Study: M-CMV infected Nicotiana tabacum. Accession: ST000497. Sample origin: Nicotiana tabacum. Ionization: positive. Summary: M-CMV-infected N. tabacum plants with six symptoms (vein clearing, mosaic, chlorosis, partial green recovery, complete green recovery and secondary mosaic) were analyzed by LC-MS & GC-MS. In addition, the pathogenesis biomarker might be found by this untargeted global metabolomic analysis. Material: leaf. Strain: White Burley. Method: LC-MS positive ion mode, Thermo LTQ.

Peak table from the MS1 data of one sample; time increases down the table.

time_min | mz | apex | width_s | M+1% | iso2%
5.11 | 855.4 | 1.7e4 | 6 | - | -
5.11 | 654.2 | 1.7e4 | 4 | - | -
5.11 | 908.9 | 1.6e4 | 6 | - | -
5.11 | 723.7 | 1.5e4 | 2 | - | -
5.11 | 776.3 | 1.4e4 | 5 | - | -
5.11 | 768.5 | 1.2e4 | 11 | - | -
5.12 | 441.4 | 5.5e4 | 2 | 24 | -
5.12 | 614.8 | 2.6e4 | 2 | - | -
5.12 | 878.2 | 2.0e4 | 5 | - | -
5.12 | 511.4 | 1.9e4 | 6 | - | -
5.12 | 945.7 | 1.8e4 | 3 | - | -
5.12 | 674.6 | 1.7e4 | 3 | - | -
5.12 | 656.6 | 1.5e4 | 5 | - | -
5.12 | 906.1 | 1.3e4 | 8 | - | -
5.12 | 378.4 | 1.3e4 | 3 | - | -
5.13 | 358.6 | 4.5e4 | 2 | - | -
5.13 | 750.5 | 2.9e4 | 2 | - | -
5.13 | 749.7 | 2.2e4 | 5 | - | -
5.13 | 940.1 | 2.0e4 | 3 | - | -
5.13 | 771.6 | 1.9e4 | 7 | - | -
5.13 | 705.7 | 1.9e4 | 5 | - | -
5.13 | 488.4 | 1.6e4 | 4 | - | -
5.13 | 822.8 | 1.4e4 | 2 | - | -
5.13 | 844.6 | 5.7e4 | 2 | - | -
5.13 | 866.3 | 5.4e4 | 2 | - | -
5.13 | 460.3 | 3.8e4 | 2 | - | -
5.13 | 446.3 | 3.7e4 | 2 | - | -
5.13 | 253.3 | 3.7e4 | 2 | - | -
5.13 | 474.3 | 3.6e4 | 2 | 27 | -
5.13 | 415.4 | 3.5e4 | 2 | - | -
5.13 | 502.2 | 3.2e4 | 3 | - | -
5.13 | 453.3 | 2.7e4 | 2 | 39 | -
5.13 | 149.1 | 2.6e4 | 4 | - | -
5.13 | 231.2 | 2.6e4 | 2 | - | -
5.13 | 745.9 | 2.0e4 | 5 | - | -
5.13 | 461.3 | 2.0e4 | 2 | - | -
5.13 | 714.8 | 1.5e4 | 6 | - | -
5.13 | 849.6 | 1.5e4 | 6 | - | -
5.13 | 455.4 | 1.3e4 | 8 | - | -
5.13 | 892.7 | 1.3e4 | 4 | - | -
5.13 | 425.3 | 1.2e4 | 6 | - | -
5.13 | 685.5 | 1.2e4 | 5 | - | -
5.14 | 217.1 | 5.7e4 | 2 | - | -
5.14 | 799.6 | 3.7e4 | 2 | 51 | -
5.14 | 668.3 | 2.4e4 | 3 | - | -
5.14 | 755.0 | 2.0e4 | 2 | 51 | -
5.14 | 973.5 | 1.6e4 | 3 | - | -
5.14 | 449.5 | 1.4e4 | 3 | - | -
5.14 | 707.6 | 1.3e4 | 8 | - | -
5.14 | 838.6 | 1.3e4 | 11 | - | -
5.15 | 239.2 | 4.6e4 | 3 | - | -
5.15 | 673.5 | 3.8e4 | 2 | - | -
5.15 | 665.0 | 3.7e4 | 3 | - | -
5.15 | 965.8 | 3.5e4 | 3 | 67 | -
5.15 | 766.5 | 2.1e4 | 5 | - | -
5.15 | 977.7 | 2.1e4 | 2 | 88 | -
5.15 | 489.5 | 2.0e4 | 2 | - | -
5.15 | 665.6 | 1.7e4 | 4 | - | -
5.15 | 490.6 | 1.6e4 | 6 | - | -
5.15 | 772.7 | 1.3e4 | 8 | - | -
5.15 | 774.1 | 1.2e4 | 4 | - | -
5.15 | 617.5 | 4.5e4 | 3 | 56 | -
5.15 | 257.2 | 4.3e4 | 3 | - | -
5.15 | 686.4 | 2.4e4 | 2 | - | -
5.15 | 691.6 | 2.2e4 | 1 | - | -
5.15 | 774.8 | 1.4e4 | 10 | - | -
5.15 | 194.2 | 1.4e4 | 6 | - | -
5.15 | 247.4 | 1.3e4 | 2 | - | -
5.15 | 975.4 | 1.2e4 | 2 | - | -
5.16 | 553.6 | 3.5e4 | 3 | - | -
5.16 | 443.3 | 3.4e4 | 3 | - | -
5.16 | 513.2 | 2.7e4 | 2 | - | -
5.16 | 617.0 | 1.9e4 | 6 | - | -
5.16 | 548.1 | 1.9e4 | 3 | - | -
5.16 | 780.6 | 1.7e4 | 10 | - | -
5.16 | 848.7 | 1.4e4 | 3 | - | -
5.16 | 787.9 | 1.3e4 | 8 | - | -
5.16 | 789.5 | 1.3e4 | 6 | - | -
5.17 | 713.1 | 4.9e4 | 3 | - | -
5.18 | 297.2 | 3.9e4 | 3 | - | -
5.18 | 903.3 | 4.4e4 | 8 | - | -
5.18 | 994.9 | 3.1e4 | 3 | - | -
5.18 | 699.6 | 3.0e4 | 4 | - | -
5.18 | 698.7 | 2.0e4 | 3 | - | -
5.18 | 621.5 | 2.0e4 | 8 | - | -
5.18 | 228.2 | 2.0e4 | 5 | - | -
5.18 | 284.2 | 1.9e4 | 6 | - | -
5.18 | 635.6 | 1.7e4 | 6 | - | -
5.18 | 828.5 | 1.5e4 | 6 | - | -
5.18 | 694.0 | 1.4e4 | 4 | - | -
5.18 | 901.5 | 1.4e4 | 3 | - | -
5.18 | 392.2 | 1.3e4 | 4 | - | -
5.18 | 884.8 | 1.2e4 | 4 | - | -
5.18 | 629.8 | 1.2e4 | 3 | - | -
5.19 | 880.3 | 6.0e4 | 9 | - | -
5.19 | 238.2 | 4.9e4 | 2 | - | -
5.19 | 409.4 | 3.9e4 | 2 | 38 | -
5.19 | 404.2 | 3.2e4 | 2 | - | -
5.19 | 902.4 | 3.1e4 | 5 | - | -
5.19 | 229.1 | 2.6e4 | 3 | - | -
